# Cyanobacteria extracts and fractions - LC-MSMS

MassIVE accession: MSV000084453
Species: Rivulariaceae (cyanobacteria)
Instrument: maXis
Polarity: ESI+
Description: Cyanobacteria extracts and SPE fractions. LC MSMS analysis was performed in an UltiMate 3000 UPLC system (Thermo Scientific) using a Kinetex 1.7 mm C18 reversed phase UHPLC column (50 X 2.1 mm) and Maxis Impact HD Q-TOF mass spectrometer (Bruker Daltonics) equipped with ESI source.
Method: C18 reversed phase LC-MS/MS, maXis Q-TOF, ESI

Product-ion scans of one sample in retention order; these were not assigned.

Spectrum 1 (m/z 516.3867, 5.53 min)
72.993 2,
86.063 2,
104.076 66,
105.078 4,
132.075 18,
140.993 2,
215.974 1,
265.236 2,
266.137 2,
339.287 2,
459.322 2,
513.413 7,
514.399 2,
516.387 100

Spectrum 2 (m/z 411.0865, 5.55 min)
107.054 3,
111.087 2,
121.070 2,
125.104 2,
131.057 2,
225.025 2,
227.019 2,
327.375 2,
349.207 2,
411.086 100

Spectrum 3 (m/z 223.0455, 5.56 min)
73.010 4,
132.986 4,
149.016 3,
150.998 8,
169.012 10,
189.002 3,
190.981 78,
191.982 7,
192.977 5,
207.013 81,
208.014 10,
208.993 100,
209.993 7,
210.991 8

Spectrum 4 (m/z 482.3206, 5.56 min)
95.054 8,
137.105 7,
223.019 10,
308.281 36,
310.299 7,
339.278 91,
340.282 14,
341.294 100,
342.299 28,
411.085 11,
412.086 25,
413.087 10,
445.069 8,
449.036 8

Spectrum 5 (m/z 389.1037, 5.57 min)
149.020 11,
167.033 10,
207.013 23,
208.014 4,
223.046 42,
224.047 6,
225.025 100,
226.026 17,
227.020 9,
281.038 15,
283.020 5,
299.049 37,
300.050 9,
301.048 4

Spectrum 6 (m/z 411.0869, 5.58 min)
73.010 1,
149.022 1,
175.127 1,
215.015 1,
223.022 1,
223.043 2,
225.026 5,
226.025 2,
227.024 2,
232.025 1,
260.012 1,
300.984 1,
331.204 1,
411.087 100

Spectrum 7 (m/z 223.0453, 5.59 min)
132.987 4,
148.984 5,
169.014 12,
170.987 5,
176.958 5,
190.980 83,
191.984 5,
192.978 10,
196.952 6,
198.964 7,
207.012 65,
208.993 100,
209.993 15,
210.995 10

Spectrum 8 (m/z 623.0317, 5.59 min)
289.931 5,
331.943 10,
351.950 7,
393.962 17,
413.971 9,
415.966 9,
455.983 15,
457.977 5,
475.988 17,
477.985 29,
540.004 77,
541.007 9,
558.014 28,
623.032 100

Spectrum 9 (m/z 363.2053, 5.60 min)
90.944 3,
145.077 2,
248.897 2,
315.213 3,
340.206 2,
358.201 2,
359.983 2,
363.205 100

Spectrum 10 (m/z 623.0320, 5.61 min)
289.928 4,
331.943 8,
351.950 6,
393.963 14,
413.970 11,
415.965 11,
455.982 15,
457.977 5,
475.988 16,
477.985 31,
540.004 79,
541.008 11,
558.015 23,
623.032 100

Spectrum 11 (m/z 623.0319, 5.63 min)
289.930 6,
331.944 11,
351.952 8,
353.945 5,
393.963 20,
413.971 13,
415.965 10,
455.983 16,
475.989 18,
477.985 35,
540.003 89,
541.007 10,
558.015 27,
623.032 100

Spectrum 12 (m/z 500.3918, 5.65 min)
100.081 1,
104.075 1,
144.076 5,
162.087 1,
236.133 38,
237.136 6,
339.279 2,
341.291 1,
438.390 1,
461.257 1,
482.381 6,
483.383 2,
498.391 1,
500.391 100

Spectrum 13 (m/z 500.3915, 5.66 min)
95.054 1,
100.080 1,
144.076 4,
236.133 39,
237.135 4,
238.138 1,
339.279 2,
341.295 1,
461.259 2,
482.379 7,
483.383 2,
484.389 1,
498.389 1,
500.391 100

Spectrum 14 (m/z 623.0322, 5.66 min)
289.929 5,
331.943 9,
351.950 7,
393.964 17,
413.970 9,
415.966 10,
455.982 15,
457.978 5,
475.988 16,
477.985 27,
540.004 87,
541.005 8,
558.015 28,
623.031 100

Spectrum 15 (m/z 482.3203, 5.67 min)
71.049 2,
85.067 2,
95.054 2,
109.072 2,
154.987 4,
172.998 2,
216.048 2,
267.251 2,
310.299 19,
311.302 4,
341.295 100,
342.298 29,
343.301 3,
421.264 2

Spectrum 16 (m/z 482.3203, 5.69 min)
83.050 2,
98.953 2,
154.985 4,
172.998 2,
268.253 2,
310.299 15,
311.303 6,
327.175 2,
339.207 2,
341.295 100,
342.297 32,
343.304 2,
479.228 2,
480.240 2

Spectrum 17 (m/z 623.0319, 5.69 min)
289.929 5,
331.943 8,
351.951 6,
393.962 17,
413.971 11,
415.966 10,
455.982 15,
457.978 5,
475.988 17,
477.985 28,
540.004 81,
541.007 10,
558.015 26,
623.032 100

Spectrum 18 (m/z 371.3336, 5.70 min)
81.035 8,
93.037 3,
95.052 4,
99.060 85,
100.064 5,
107.056 5,
109.070 8,
119.057 3,
123.090 5,
133.072 5,
135.090 4,
147.092 3,
161.109 3,
371.332 100

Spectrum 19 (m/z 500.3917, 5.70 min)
104.076 24,
132.074 5,
144.074 4,
162.091 3,
191.020 6,
236.133 47,
237.135 7,
303.177 3,
307.029 3,
461.263 7,
482.381 9,
483.390 3,
498.393 4,
500.392 100

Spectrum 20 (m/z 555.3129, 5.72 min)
223.045 2,
269.163 2,
287.178 3,
297.160 2,
315.171 2,
333.183 2,
355.062 3,
379.274 11,
380.279 2,
552.358 22,
552.411 8,
553.239 5,
553.360 8,
555.312 100

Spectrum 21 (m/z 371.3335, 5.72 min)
81.034 5,
95.052 6,
99.060 80,
100.063 7,
109.070 7,
121.072 7,
135.091 7,
147.092 4,
149.106 4,
191.157 5,
266.986 4,
284.997 6,
303.180 7,
371.333 100

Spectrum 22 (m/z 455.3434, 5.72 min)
84.011 14,
109.070 6,
114.027 4,
129.037 13,
130.022 100,
131.024 6,
147.050 30,
154.920 4,
272.094 5,
291.256 8,
295.097 7,
305.113 4,
308.280 5,
333.185 8

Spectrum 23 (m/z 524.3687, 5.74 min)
86.064 2,
104.076 29,
124.972 5,
181.001 1,
184.051 100,
185.055 6,
186.058 1,
258.094 4,
283.146 2,
301.158 2,
341.296 5,
506.357 5,
507.355 2,
524.370 19

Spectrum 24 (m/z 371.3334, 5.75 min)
81.035 7,
99.060 64,
100.064 3,
107.055 4,
109.071 3,
121.072 5,
133.073 3,
135.091 3,
149.106 6,
161.108 4,
163.125 5,
191.159 16,
284.994 8,
371.333 100

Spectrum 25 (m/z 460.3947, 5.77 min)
75.008 1,
85.069 1,
100.079 1,
141.026 1,
144.074 2,
223.048 1,
225.023 1,
236.131 1,
281.033 1,
299.049 1,
457.265 1,
460.395 100

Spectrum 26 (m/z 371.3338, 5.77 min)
81.036 7,
99.060 54,
100.062 4,
107.055 4,
123.091 4,
135.089 6,
149.107 7,
163.124 5,
191.157 10,
247.917 3,
266.988 4,
281.039 3,
284.995 6,
371.334 100

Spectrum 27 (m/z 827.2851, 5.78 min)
489.154 12,
573.176 14,
591.193 7,
689.236 6,
707.238 39,
708.242 17,
709.239 16,
710.240 9,
717.219 9,
735.234 100,
736.236 47,
737.234 37,
738.238 18,
739.234 8

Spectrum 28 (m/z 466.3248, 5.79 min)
84.048 2,
154.986 2,
225.024 1,
294.303 100,
295.306 24,
296.311 2,
312.315 24,
313.317 7,
392.284 7,
448.314 4,
449.318 1,
463.301 5,
464.299 1,
466.325 7

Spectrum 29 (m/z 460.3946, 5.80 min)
121.039 2,
148.970 2,
162.088 3,
223.044 3,
225.030 2,
275.236 2,
299.050 5,
313.259 3,
341.163 2,
401.759 3,
457.251 42,
458.253 38,
458.390 3,
460.395 100

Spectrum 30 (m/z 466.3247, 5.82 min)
154.986 5,
223.047 3,
225.024 4,
294.302 100,
295.306 29,
296.309 3,
299.050 5,
312.315 13,
313.320 9,
392.284 5,
448.314 4,
463.299 8,
464.303 4,
466.330 7

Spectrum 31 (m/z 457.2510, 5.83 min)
130.974 8,
148.985 5,
190.104 5,
223.013 7,
248.928 4,
262.905 5,
295.095 7,
313.260 6,
443.256 5,
455.264 4,
457.250 100

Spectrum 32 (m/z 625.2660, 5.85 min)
393.963 3,
475.989 3,
477.985 5,
540.004 13,
541.006 3,
549.247 4,
552.272 4,
553.279 14,
554.283 5,
558.014 4,
581.274 4,
622.029 100,
623.032 28,
625.265 3

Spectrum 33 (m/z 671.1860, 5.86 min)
355.216 21,
380.323 14,
548.123 17,
593.152 100,
594.156 45,
595.151 49,
596.154 29,
597.154 23,
597.249 15,
653.174 41,
654.178 19,
655.173 26,
657.171 19,
668.488 36

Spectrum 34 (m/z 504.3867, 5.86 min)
81.036 2,
101.028 2,
230.037 2,
273.082 1,
313.266 4,
315.178 2,
341.255 5,
351.063 2,
474.385 1,
502.367 2,
504.387 100

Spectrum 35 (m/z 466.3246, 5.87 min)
84.047 2,
98.952 2,
142.000 2,
154.985 5,
294.303 100,
295.306 22,
296.308 2,
312.315 23,
313.317 6,
392.286 7,
393.288 1,
448.313 6,
449.316 1,
466.325 9

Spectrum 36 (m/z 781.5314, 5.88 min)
157.060 3,
184.051 4,
294.307 3,
473.186 2,
505.396 3,
510.295 3,
521.504 2,
549.307 2,
624.130 4,
778.475 2,
779.146 2,
779.508 3,
781.533 100

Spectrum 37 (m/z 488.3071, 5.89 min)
104.075 7,
120.939 7,
176.969 33,
182.035 6,
236.129 6,
427.252 12,
429.261 6,
445.262 100,
446.264 25,
447.280 40,
448.290 9,
486.113 7,
486.411 8,
488.309 10

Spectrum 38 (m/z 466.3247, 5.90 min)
98.952 3,
142.001 2,
154.985 7,
294.303 100,
295.308 31,
296.310 3,
301.050 2,
312.314 23,
313.318 6,
392.283 6,
448.311 4,
449.321 3,
463.296 5,
466.324 8

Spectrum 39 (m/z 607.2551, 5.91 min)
472.218 2,
473.227 3,
474.233 2,
475.245 2,
500.217 1,
503.206 2,
517.220 2,
518.228 4,
519.234 3,
520.244 5,
521.248 1,
605.239 11,
605.423 100,
607.253 9

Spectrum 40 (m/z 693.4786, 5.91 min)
126.030 5,
155.084 6,
184.052 8,
268.034 5,
364.205 4,
437.144 4,
467.365 6,
519.165 11,
520.165 6,
690.158 4,
690.483 4,
691.142 6,
691.422 5,
693.478 100

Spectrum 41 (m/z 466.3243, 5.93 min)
84.046 2,
98.952 2,
142.000 1,
154.987 7,
294.303 100,
295.306 24,
296.310 3,
312.315 26,
313.318 8,
392.285 6,
393.288 2,
448.313 8,
449.315 1,
466.324 10

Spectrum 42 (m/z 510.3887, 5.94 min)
86.063 14,
104.076 100,
105.079 9,
124.908 5,
124.971 27,
167.957 12,
184.052 79,
185.054 5,
300.131 4,
302.145 7,
367.312 7,
508.325 9,
508.374 6,
510.389 57

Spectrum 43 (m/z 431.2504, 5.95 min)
145.075 3,
167.011 4,
187.061 3,
226.934 5,
269.163 4,
287.180 4,
299.180 3,
311.175 3,
317.302 3,
339.186 4,
393.164 3,
428.335 17,
429.312 100,
431.251 12

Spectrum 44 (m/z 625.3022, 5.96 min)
477.984 3,
524.274 3,
533.252 18,
534.257 9,
535.264 4,
540.003 7,
551.264 8,
552.267 3,
579.294 3,
597.270 3,
607.291 3,
622.029 57,
623.031 15,
625.302 100

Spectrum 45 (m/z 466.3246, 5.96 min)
84.047 2,
109.071 2,
141.998 2,
154.987 9,
184.053 2,
294.302 100,
295.305 31,
296.307 3,
305.103 2,
312.316 23,
313.320 7,
392.284 4,
448.312 7,
466.324 10

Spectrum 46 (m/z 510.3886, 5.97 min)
86.063 10,
104.076 100,
105.039 4,
124.972 38,
184.052 80,
185.055 5,
337.149 5,
341.295 9,
342.308 5,
367.313 15,
448.442 5,
508.325 6,
508.390 6,
510.388 56

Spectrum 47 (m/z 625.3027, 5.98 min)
523.268 3,
524.274 4,
533.253 23,
534.257 11,
535.265 5,
540.004 3,
551.264 11,
552.268 5,
579.293 3,
597.272 3,
607.291 4,
622.029 23,
623.032 7,
625.302 100

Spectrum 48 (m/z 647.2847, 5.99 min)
539.239 100,
540.243 39,
541.249 8,
555.232 12,
583.228 26,
584.233 6,
601.240 23,
602.244 8,
611.265 33,
612.266 15,
625.311 9,
644.473 16,
645.470 8,
647.283 9

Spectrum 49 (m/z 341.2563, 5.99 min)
97.070 7,
133.075 8,
145.074 8,
155.062 6,
179.948 5,
192.851 5,
193.082 6,
265.076 5,
310.299 35,
311.302 7,
341.256 100

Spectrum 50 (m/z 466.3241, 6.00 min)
98.951 7,
154.986 17,
183.021 17,
225.025 10,
282.040 7,
294.303 100,
295.308 36,
299.047 7,
300.051 10,
312.315 38,
314.321 6,
339.278 10,
392.285 7,
448.314 13

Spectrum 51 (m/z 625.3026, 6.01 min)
393.964 4,
455.983 3,
475.989 3,
477.986 6,
533.252 10,
534.257 4,
540.005 15,
541.005 3,
551.264 7,
552.267 3,
558.015 4,
622.028 100,
623.031 27,
625.302 37

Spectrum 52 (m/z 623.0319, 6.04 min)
331.942 11,
351.950 8,
393.962 22,
413.972 12,
415.966 12,
455.983 18,
475.989 18,
477.985 30,
533.254 11,
540.003 94,
541.007 10,
551.264 9,
558.016 28,
623.032 100

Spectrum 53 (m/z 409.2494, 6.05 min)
105.038 3,
121.035 3,
140.028 4,
197.118 4,
406.332 3,
407.361 4,
409.248 100

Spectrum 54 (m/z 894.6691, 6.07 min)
253.166 26,
610.557 94,
611.555 45,
650.591 50,
668.599 100,
669.600 65,
750.648 30,
766.675 28,
768.651 80,
769.655 33,
792.694 44,
794.669 23,
810.703 27,
836.714 26

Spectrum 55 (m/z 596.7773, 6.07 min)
95.053 21,
121.072 14,
316.288 21,
497.166 14,
498.461 15,
514.497 19,
516.474 32,
517.475 17,
568.147 14,
569.188 100,
570.192 37,
571.185 53,
572.188 23,
573.186 18

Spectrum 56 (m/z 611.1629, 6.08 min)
565.156 100,
566.159 32,
567.154 43,
568.158 21,
569.154 23,
570.331 23,
579.339 83,
579.841 50,
580.341 18,
583.167 26,
585.166 17,
609.092 91,
609.425 85,
611.163 34

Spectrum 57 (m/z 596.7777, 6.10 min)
95.052 27,
141.066 29,
253.163 23,
316.287 32,
498.458 25,
499.232 29,
514.495 41,
516.474 56,
517.482 23,
553.281 74,
554.282 27,
555.295 100,
569.188 27,
571.188 21

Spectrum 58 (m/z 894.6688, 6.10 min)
417.295 26,
483.268 24,
505.251 26,
610.555 80,
611.560 27,
650.589 50,
651.590 28,
668.600 100,
669.598 29,
768.659 71,
769.652 23,
792.683 23,
810.700 32,
876.655 25

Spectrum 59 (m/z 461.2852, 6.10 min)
84.994 39,
117.041 40,
119.056 42,
131.058 80,
133.075 42,
145.075 77,
157.077 39,
159.093 60,
173.110 57,
185.111 42,
187.127 51,
201.144 98,
267.196 79,
285.207 100

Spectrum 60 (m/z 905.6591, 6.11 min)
184.053 6,
443.275 6,
483.270 8,
499.237 7,
500.249 3,
505.256 9,
506.257 5,
579.175 3,
895.652 3,
902.623 3,
903.132 3,
903.646 7,
904.152 21,
905.660 100

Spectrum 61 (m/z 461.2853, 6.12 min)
84.995 41,
117.041 51,
119.057 47,
131.058 83,
133.074 50,
145.075 58,
147.091 45,
159.092 65,
173.111 52,
183.096 45,
187.128 44,
201.144 100,
267.197 74,
285.208 75

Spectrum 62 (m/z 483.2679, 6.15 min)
90.943 3,
180.954 3,
215.003 5,
271.982 2,
308.319 28,
309.320 9,
315.107 3,
325.155 3,
326.333 6,
341.172 2,
425.218 2,
480.332 3,
481.252 17,
483.267 100

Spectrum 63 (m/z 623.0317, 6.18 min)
289.930 4,
331.944 8,
351.951 7,
393.964 16,
413.969 11,
415.966 11,
455.983 16,
457.980 6,
475.989 17,
477.985 30,
540.004 85,
541.008 10,
558.015 24,
623.032 100

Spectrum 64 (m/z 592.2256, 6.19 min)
125.091 5,
250.235 6,
266.271 6,
278.269 10,
420.204 8,
465.228 4,
480.259 4,
503.244 15,
514.492 4,
521.253 12,
553.280 100,
565.245 4,
579.259 4,
589.406 5

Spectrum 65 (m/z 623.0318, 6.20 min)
331.944 8,
351.951 6,
353.947 4,
393.963 18,
413.971 9,
415.966 10,
455.982 15,
457.979 4,
475.990 17,
477.985 30,
540.004 82,
541.007 8,
558.016 25,
623.032 100

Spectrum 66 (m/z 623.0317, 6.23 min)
289.931 5,
331.942 9,
351.952 7,
393.964 18,
413.970 11,
415.965 12,
455.983 13,
457.977 5,
475.991 19,
477.985 29,
540.004 91,
541.005 8,
558.015 28,
623.032 100

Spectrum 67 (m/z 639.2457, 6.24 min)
493.219 12,
494.225 5,
503.206 11,
504.209 5,
552.236 100,
553.239 40,
554.242 7,
565.207 7,
567.256 6,
579.220 4,
580.233 4,
611.247 14,
612.251 7,
639.246 52

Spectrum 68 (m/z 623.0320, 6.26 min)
289.931 5,
331.943 10,
351.949 7,
393.963 15,
413.970 11,
415.967 10,
455.983 17,
475.989 17,
477.985 31,
540.004 86,
541.007 9,
558.015 28,
606.272 12,
623.032 100

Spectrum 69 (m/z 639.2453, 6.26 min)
331.214 10,
502.189 13,
503.198 14,
550.220 22,
551.225 16,
552.234 100,
553.240 31,
554.242 14,
565.208 11,
567.263 10,
609.269 11,
611.250 19,
637.234 23,
639.243 46

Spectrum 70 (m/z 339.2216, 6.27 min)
91.021 7,
105.040 10,
119.057 29,
121.072 28,
133.074 29,
142.054 5,
145.037 6,
147.055 6,
147.092 50,
159.094 9,
175.090 30,
267.115 6,
283.155 100,
284.159 10

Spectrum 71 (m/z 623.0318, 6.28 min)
289.931 6,
331.944 10,
351.951 6,
393.963 20,
413.970 14,
415.966 13,
455.982 17,
457.980 5,
475.989 17,
477.985 32,
540.004 91,
541.007 9,
558.015 30,
623.031 100

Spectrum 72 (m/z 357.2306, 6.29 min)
117.044 29,
121.060 33,
131.058 36,
145.073 29,
169.079 36,
175.126 43,
176.120 48,
215.162 36,
243.192 26,
267.148 57,
340.352 30,
355.216 38,
355.271 100,
357.230 89

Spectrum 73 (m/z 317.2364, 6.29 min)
91.021 73,
105.039 100,
117.041 49,
119.056 63,
131.058 88,
133.074 59,
141.043 34,
143.060 31,
145.076 74,
159.094 52,
175.126 41,
183.095 36,
243.193 31,
317.234 38

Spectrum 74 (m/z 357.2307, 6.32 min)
95.052 16,
117.039 11,
130.975 12,
145.076 9,
148.987 8,
177.106 15,
187.095 9,
267.147 11,
285.160 17,
303.171 35,
304.174 18,
340.346 10,
355.217 30,
355.271 100

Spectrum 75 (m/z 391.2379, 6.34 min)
84.993 2,
140.040 2,
177.069 3,
223.046 3,
225.025 9,
226.024 2,
267.147 15,
285.161 22,
299.050 2,
303.171 39,
304.174 4,
321.182 7,
389.186 2,
391.238 100

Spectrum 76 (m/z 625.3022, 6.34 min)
393.962 3,
475.990 3,
477.985 4,
533.253 19,
534.256 8,
535.265 3,
540.004 13,
551.263 5,
558.016 4,
607.291 7,
608.293 3,
622.029 100,
623.031 26,
625.302 65

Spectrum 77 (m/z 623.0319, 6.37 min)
331.944 8,
351.950 6,
373.956 4,
393.963 18,
413.970 10,
415.967 11,
455.983 15,
475.990 16,
477.986 28,
533.253 4,
540.004 84,
541.008 9,
558.015 23,
623.032 100

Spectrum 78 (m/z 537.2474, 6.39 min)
409.231 2,
421.197 2,
435.213 2,
436.216 2,
437.229 4,
438.230 1,
449.193 3,
450.194 1,
481.254 3,
508.209 2,
509.251 18,
510.255 7,
511.255 1,
537.248 100

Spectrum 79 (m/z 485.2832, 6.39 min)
131.057 4,
133.074 5,
145.075 3,
147.090 3,
161.108 3,
171.093 3,
173.110 3,
185.111 4,
223.132 3,
227.162 3,
293.214 4,
301.047 3,
311.225 7,
485.283 100

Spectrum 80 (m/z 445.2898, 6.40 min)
84.994 73,
91.023 18,
105.040 18,
141.030 31,
149.019 60,
167.033 43,
225.027 54,
324.977 25,
341.006 45,
342.992 35,
359.019 87,
360.023 30,
443.328 100,
445.295 18

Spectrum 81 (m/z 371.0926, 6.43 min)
73.010 29,
149.019 7,
167.032 8,
266.985 51,
267.987 8,
268.965 32,
281.034 15,
283.019 11,
284.996 100,
285.997 24,
286.995 15,
299.050 42,
300.051 10,
303.007 11

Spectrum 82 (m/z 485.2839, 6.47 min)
95.054 1,
119.059 1,
211.131 1,
343.182 1,
401.259 1,
485.283 100

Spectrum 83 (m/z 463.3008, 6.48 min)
119.057 23,
133.074 24,
171.093 18,
185.111 21,
203.160 35,
207.013 20,
223.045 64,
225.025 81,
226.026 19,
269.212 37,
281.037 34,
287.225 40,
299.049 100,
300.050 31

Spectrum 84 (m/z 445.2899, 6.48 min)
67.017 10,
84.994 100,
85.998 15,
93.037 10,
105.037 15,
117.042 9,
119.057 11,
131.060 10,
133.076 12,
141.028 61,
225.025 10,
324.976 10,
359.016 17,
445.294 15

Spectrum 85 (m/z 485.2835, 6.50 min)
301.045 1,
343.184 1,
361.196 1,
401.261 1,
485.284 100

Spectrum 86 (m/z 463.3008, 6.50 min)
133.075 22,
171.094 20,
203.160 26,
207.012 24,
223.046 53,
225.026 93,
226.026 19,
269.212 25,
281.038 31,
284.996 16,
287.224 26,
299.049 100,
300.051 35,
301.046 18

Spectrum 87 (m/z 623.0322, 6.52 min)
331.942 10,
351.951 9,
393.963 20,
413.971 13,
415.966 11,
455.983 18,
475.989 18,
477.985 31,
540.004 90,
541.008 10,
558.015 28,
581.275 24,
582.277 8,
623.032 100

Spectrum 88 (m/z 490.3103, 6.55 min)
169.061 13,
176.045 24,
177.048 3,
194.056 2,
223.077 5,
264.104 3,
266.122 52,
267.126 10,
322.333 3,
344.215 2,
487.108 3,
488.104 4,
488.429 17,
490.311 100

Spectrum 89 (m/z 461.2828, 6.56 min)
149.018 8,
203.157 5,
207.013 11,
223.046 29,
224.045 5,
225.025 50,
281.038 22,
284.996 12,
299.050 76,
300.052 16,
301.046 6,
355.066 6,
459.338 7,
461.282 100

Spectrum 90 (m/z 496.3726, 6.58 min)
98.952 11,
142.000 9,
154.986 6,
190.099 11,
313.195 8,
322.335 100,
323.338 26,
331.207 10,
340.348 40,
341.347 12,
355.342 6,
420.318 9,
493.374 8,
494.358 23

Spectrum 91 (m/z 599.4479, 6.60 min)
121.073 3,
173.109 3,
221.130 3,
264.260 3,
346.229 4,
523.253 3,
553.273 3,
565.238 4,
570.281 4,
597.273 13,
597.350 4,
597.420 4,
597.461 5,
599.449 100
